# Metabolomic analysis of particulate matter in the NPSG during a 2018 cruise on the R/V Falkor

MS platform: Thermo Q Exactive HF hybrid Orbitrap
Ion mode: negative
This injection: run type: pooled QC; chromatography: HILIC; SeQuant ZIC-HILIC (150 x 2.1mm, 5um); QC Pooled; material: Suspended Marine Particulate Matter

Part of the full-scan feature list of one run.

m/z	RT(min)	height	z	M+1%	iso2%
95.024	18.83	3.9e5	-	-	-
108.056	18.83	1.3e5	-	-	-
165.077	18.83	1.2e5	-	-	-
122.966	18.83	9.5e4	-	-	-
140.046	18.85	2.0e5	-	-	-
110.024	18.85	9.9e4	-	-	-
149.962	18.86	1.2e5	-	-	-
137.940	18.88	1.2e5	-	-	-
95.979	18.88	9.9e4	-	-	-
134.981	18.89	5.3e5	-	-	-
117.018	18.92	1.0e5	-	-	-
61.017	18.94	5.2e5	-	-	-
61.027	18.94	2.9e5	-	-	-
61.002	18.95	5.5e5	-	-	-
130.040	18.98	5.2e5	-	-	-
140.046	18.98	1.8e5	-	-	-
215.093	18.98	1.2e5	-	-	-
95.979	18.98	9.1e4	-	-	-
150.066	19.00	6.1e5	-	-	-
123.055	19.00	5.1e5	-	-	-
108.019	19.00	4.5e5	-	-	-
139.050	19.00	2.5e5	-	-	-
114.019	19.00	2.5e5	-	-	-
116.024	19.00	2.4e5	-	-	-
67.029	19.00	2.1e5	-	-	-
191.057	19.00	2.0e5	-	-	-
123.019	19.00	1.5e5	-	-	-
76.987	19.00	1.5e5	-	-	-
96.911	19.00	1.5e5	-	-	-
94.913	19.00	1.2e5	-	-	-
61.006	19.00	1.2e5	-	-	-
185.082	19.00	1.1e5	-	-	-
108.056	19.00	1.1e5	-	-	-
210.078	19.00	1.1e5	-	-	-
144.975	19.00	9.2e4	-	-	-
60.983	19.02	6.1e5	-	-	-
174.940	19.02	1.1e5	-	-	-
174.078	19.03	8.6e4	-	-	-
164.082	19.05	9.7e4	-	-	-
94.004	19.06	1.3e5	-	-	-
